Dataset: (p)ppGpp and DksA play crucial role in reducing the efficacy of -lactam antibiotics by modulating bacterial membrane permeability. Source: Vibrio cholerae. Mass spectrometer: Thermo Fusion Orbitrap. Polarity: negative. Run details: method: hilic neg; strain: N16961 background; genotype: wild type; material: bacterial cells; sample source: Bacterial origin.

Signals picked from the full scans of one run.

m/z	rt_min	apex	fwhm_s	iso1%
236.9714	1.41	1.0e4	16	-
125.0242	1.41	8.3e3	11	-
164.0716	1.41	8.3e3	16	-
270.9554	1.41	7.1e3	9	-
234.1582	1.41	6.7e3	37	-
254.9681	1.41	6.3e3	9	-
133.0505	1.44	5.4e4	11	-
261.1377	1.44	4.5e4	9	18
232.9755	1.44	4.2e4	16	-
143.9155	1.44	4.1e4	9	-
134.0471	1.44	3.4e4	27	-
95.0249	1.44	3.3e4	12	-
99.9256	1.44	2.9e4	35	-
201.0255	1.44	2.8e4	16	-
114.9339	1.44	2.4e4	16	-
179.0382	1.44	2.2e4	16	-
120.9276	1.44	1.8e4	12	-
376.2188	1.44	1.8e4	7	-
356.1036	1.44	1.7e4	12	-
91.0035	1.44	1.7e4	21	-
492.1812	1.44	1.2e4	9	-
275.9403	1.44	1.2e4	7	-
296.0824	1.44	1.2e4	12	-
170.9700	1.44	1.2e4	7	-
158.9950	1.44	1.1e4	27	-
184.9858	1.44	1.0e4	7	-
222.9604	1.44	9.8e3	7	-
192.9586	1.44	8.4e3	23	-
187.0098	1.44	7.1e3	11	-
139.9754	1.44	6.9e3	9	-
225.1610	1.44	6.6e3	7	-
140.9860	1.44	6.3e3	9	-
118.9306	1.47	5.3e4	11	-
112.9879	1.47	5.3e4	18	-
117.9285	1.47	5.0e4	16	-
118.9181	1.47	3.8e4	20	-
160.9412	1.47	3.2e4	9	-
116.9723	1.47	1.8e4	16	-
134.9433	1.47	1.7e4	18	-
118.9267	1.47	1.4e4	14	-
102.9567	1.47	1.4e4	9	-
687.9808	1.47	1.3e4	16	-
290.8406	1.47	1.2e4	7	-
191.0575	1.47	1.1e4	11	-
324.9138	1.47	1.1e4	7	-
185.1547	1.47	8.2e3	21	-
292.8377	1.47	8.0e3	7	-
167.8775	1.47	7.6e3	7	-
227.0050	1.47	7.2e3	11	-
116.0715	1.47	7.1e3	12	-
215.0150	1.47	7.0e3	11	-
213.1860	1.47	6.7e3	25	-
91.0300	1.47	6.4e3	27	-
132.9463	1.50	4.5e4	20	-
155.0016	1.50	4.0e4	39	-
138.0559	1.50	2.7e4	12	-
135.9208	1.50	2.1e4	11	-
686.9732	1.50	1.5e4	12	-
213.8799	1.50	1.4e4	11	-
109.0406	1.50	1.4e4	28	-
93.0344	1.50	9.1e3	16	-
674.4670	1.50	8.6e3	16	-
314.8849	1.50	7.9e3	7	-
317.0991	1.50	7.8e3	9	-
169.8772	1.50	7.4e3	11	-
177.9031	1.50	7.4e3	11	-
268.7932	1.50	7.2e3	7	-
279.2331	1.50	6.8e3	21	-
248.9734	1.50	6.3e3	16	-
160.9354	1.50	6.0e3	16	-
137.9178	1.50	5.7e3	7	-
178.9429	1.50	5.4e3	7	-
125.0355	1.53	4.8e4	12	-
96.9696	1.53	4.6e4	16	-
87.0450	1.53	2.5e4	34	-
154.8686	1.53	2.3e4	9	-
119.9468	1.53	2.1e4	11	-
542.5151	1.53	2.0e4	9	-
157.8625	1.53	2.0e4	11	-
614.4510	1.53	2.0e4	9	-
690.3808	1.53	1.9e4	7	-
616.4479	1.53	1.8e4	7	-
261.8925	1.53	1.7e4	11	-
98.9667	1.53	1.6e4	16	-
688.3838	1.53	1.5e4	9	-
190.8611	1.53	1.1e4	11	-
186.1135	1.53	1.0e4	16	-
988.1090	1.53	9.9e3	7	-
182.0458	1.53	9.2e3	11	-
119.9074	1.53	8.8e3	11	-
287.0886	1.53	7.3e3	11	-
200.1738	1.53	5.1e3	14	-
556.4921	1.56	4.4e4	9	-
484.5567	1.56	4.3e4	7	-
410.6242	1.56	4.1e4	7	-
318.7202	1.56	4.0e4	9	-
241.0831	1.56	3.6e4	12	-
314.7259	1.56	3.5e4	7	-
554.4950	1.56	3.3e4	7	-
558.4893	1.56	3.3e4	9	-
404.6324	1.56	3.0e4	7	-
201.8020	1.56	2.8e4	7	-
466.5853	1.56	2.8e4	9	-
242.7904	1.56	2.5e4	9	-
632.4219	1.56	2.4e4	7	-
464.5882	1.56	2.4e4	7	-
630.4248	1.56	2.4e4	9	-
392.6528	1.56	2.4e4	7	-
390.6555	1.56	2.4e4	7	-
704.3574	1.56	2.3e4	11	-
540.5180	1.56	2.2e4	9	-
486.5540	1.56	2.2e4	7	-
478.5649	1.56	2.2e4	7	-
240.7933	1.56	2.2e4	9	-
706.3546	1.56	2.1e4	7	-
262.7589	1.56	1.9e4	11	-
560.4868	1.56	1.9e4	7	-
372.0800	1.56	1.8e4	7	-
538.5210	1.56	1.7e4	9	-
106.0409	1.56	1.7e4	18	-
468.5827	1.56	1.6e4	7	-
708.3514	1.56	1.5e4	9	-
334.0561	1.56	1.5e4	14	-
244.7874	1.56	1.5e4	12	-
188.0564	1.56	1.5e4	16	-
156.8658	1.56	1.5e4	11	-
628.4277	1.56	1.5e4	7	-
128.9990	1.56	1.4e4	5	-
320.7176	1.56	1.4e4	11	-
301.1043	1.56	1.4e4	16	-
634.4195	1.56	1.3e4	9	-
300.7492	1.56	1.2e4	9	-
692.3781	1.56	1.2e4	7	-
702.3602	1.56	1.0e4	7	-
330.2037	1.56	9.4e3	12	-
562.4845	1.56	8.2e3	9	-
780.2873	1.56	7.5e3	7	-
136.8630	1.56	6.2e3	12	-
283.0839	1.56	6.1e3	14	-
144.0665	1.56	5.2e3	11	-
100.9335	1.59	4.0e4	18	-
166.8349	1.59	3.8e4	11	-
332.0592	1.59	3.7e4	16	-
222.9681	1.59	3.5e4	12	-
300.1931	1.59	2.7e4	14	-
186.8285	1.59	2.6e4	12	-
144.9233	1.59	2.5e4	18	-
166.8365	1.59	2.4e4	11	-
166.9837	1.59	2.3e4	14	-
181.0506	1.59	2.0e4	18	-
121.0405	1.59	1.9e4	16	-
96.9219	1.59	1.8e4	16	-
168.8319	1.59	1.8e4	9	-
138.8899	1.59	1.5e4	11	-
158.8466	1.59	1.5e4	16	-
111.0086	1.59	1.4e4	14	-
132.9233	1.59	1.4e4	9	-
161.8422	1.59	1.4e4	11	-
336.1698	1.59	1.4e4	11	-
194.0281	1.59	1.4e4	9	-
208.0615	1.59	1.3e4	11	-
170.9968	1.59	1.3e4	16	-
166.8605	1.59	1.3e4	14	-
159.8450	1.59	1.2e4	9	-
168.8575	1.59	1.1e4	11	-
130.9572	1.59	9.6e3	55	-
116.9207	1.59	9.0e3	14	-
326.1879	1.59	8.8e3	25	-
186.0771	1.59	8.6e3	14	-
221.9706	1.59	7.7e3	16	-
166.8334	1.59	7.5e3	7	-
330.0977	1.59	7.3e3	12	-
685.5297	1.59	7.1e3	11	-
645.4508	1.59	6.5e3	14	-
112.8969	1.62	4.2e4	43	-
144.8696	1.62	3.1e4	28	-
208.9346	1.62	2.9e4	7	-
136.8928	1.62	2.9e4	18	-
310.0815	1.62	2.4e4	12	-
130.8891	1.62	2.1e4	23	-
210.9316	1.62	1.4e4	7	-
202.9604	1.62	1.4e4	12	-
177.0418	1.62	1.3e4	21	-
160.8436	1.62	1.3e4	18	-
135.9708	1.62	9.1e3	30	-
173.0042	1.62	8.6e3	16	-
230.1592	1.62	8.4e3	9	-
135.0310	1.62	8.0e3	9	-
149.0467	1.62	7.9e3	9	-
346.0579	1.62	7.8e3	14	-
157.0141	1.62	7.2e3	9	-
238.0722	1.62	6.8e3	11	-
483.2731	1.62	6.1e3	11	-
346.9283	1.62	5.7e3	18	-
365.2467	1.62	5.7e3	11	-
412.2189	1.65	4.4e4	32	-
411.2253	1.65	2.8e4	36	-
128.8920	1.65	2.3e4	23	-
132.8862	1.65	7.1e3	11	-
134.8660	1.65	7.0e3	20	-
